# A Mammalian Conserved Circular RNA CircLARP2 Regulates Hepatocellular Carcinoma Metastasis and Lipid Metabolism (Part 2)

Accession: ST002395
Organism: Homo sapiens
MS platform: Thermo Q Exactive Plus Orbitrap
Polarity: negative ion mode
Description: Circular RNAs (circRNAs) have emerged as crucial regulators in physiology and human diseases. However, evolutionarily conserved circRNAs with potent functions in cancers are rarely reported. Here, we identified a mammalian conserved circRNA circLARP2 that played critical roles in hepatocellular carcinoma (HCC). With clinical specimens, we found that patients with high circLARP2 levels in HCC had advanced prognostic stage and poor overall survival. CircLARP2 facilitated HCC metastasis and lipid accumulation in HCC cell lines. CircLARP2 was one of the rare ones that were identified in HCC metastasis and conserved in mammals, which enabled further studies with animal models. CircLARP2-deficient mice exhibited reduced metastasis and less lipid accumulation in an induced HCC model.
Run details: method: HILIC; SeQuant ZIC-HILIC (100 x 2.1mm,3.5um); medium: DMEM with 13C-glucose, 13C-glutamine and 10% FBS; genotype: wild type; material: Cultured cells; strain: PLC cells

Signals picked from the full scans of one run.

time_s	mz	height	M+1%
372	362.237	1.9e5	-
373	159.979	3.3e5	-
373	478.847	1.9e5	-
373	420.288	1.8e5	-
373	724.873	3.5e5	-
373	375.275	1.9e5	-
373	466.873	3.3e5	-
373	646.857	2.1e5	-
373	461.185	2.5e5	-
373	792.860	2.2e5	-
374	253.217	1.7e5	-
374	260.916	8.3e5	-
374	330.899	7.0e5	-
374	510.882	4.3e5	-
374	386.862	3.8e5	-
374	262.911	3.6e5	-
374	249.964	3.3e5	-
374	396.218	2.6e5	-
374	656.885	5.7e5	-
374	532.866	5.5e5	-
374	374.906	5.1e5	-
374	600.854	4.0e5	15
374	578.869	3.5e5	-
374	308.916	3.1e5	-
374	534.861	2.0e5	-
374	736.829	1.8e5	-
374	598.853	1.7e5	-
375	668.841	3.2e5	-
375	530.865	1.8e5	-
375	258.916	5.3e5	-
375	606.856	2.2e5	-
375	444.891	1.8e5	-
375	538.869	2.9e5	-
376	450.299	1.1e6	27
376	453.309	4.0e5	22
377	707.347	3.2e5	-
377	558.333	3.0e5	25
377	518.286	2.0e5	23
377	578.395	1.1e6	-
377	639.359	7.1e5	34
377	576.389	5.8e5	-
377	577.392	5.8e5	-
377	704.337	5.7e5	38
377	653.406	4.0e5	41
377	649.393	3.6e5	-
377	650.396	3.4e5	-
377	511.351	2.5e5	23
377	654.308	2.4e5	41
377	646.383	2.2e5	-
377	370.145	2.0e5	-
377	719.387	2.0e5	53
377	709.354	2.0e5	47
377	775.335	1.7e5	39
377	508.341	5.5e5	24
377	651.400	4.7e5	55
377	647.386	2.2e5	-
377	772.325	3.8e5	35
377	648.389	3.4e5	-
377	341.142	2.3e5	-
378	398.233	3.2e5	26
379	337.205	1.1e6	19
379	480.346	1.0e6	28
379	377.273	7.4e5	27
379	481.332	6.4e5	30
379	388.307	3.0e5	-
379	515.308	2.6e5	-
379	455.210	2.4e5	-
379	433.332	1.7e5	-
379	458.221	3.6e5	34
379	394.272	1.9e5	-
380	588.897	9.5e5	11
380	148.061	7.2e5	-
380	600.853	4.1e5	15
380	442.894	3.9e5	-
380	510.882	3.2e5	-
380	221.154	3.1e5	-
380	724.873	2.4e5	-
380	397.274	1.9e5	-
380	405.193	1.6e5	-
380	656.885	4.7e5	-
380	532.866	4.6e5	-
380	386.862	3.3e5	-
380	308.916	2.9e5	-
380	578.870	2.7e5	-
380	534.861	1.7e5	-
380	668.841	2.9e5	-
380	240.929	2.8e5	-
380	667.382	2.7e5	-
380	611.434	1.7e5	52
381	597.388	8.8e5	45
381	594.378	7.3e5	36
381	596.384	6.0e5	-
381	538.869	2.9e5	18
381	396.218	4.1e5	-
381	601.198	2.3e5	-
381	173.926	2.1e5	-
382	465.223	5.9e5	27
382	429.173	3.5e5	47
382	477.179	1.7e5	-
382	489.339	9.6e5	-
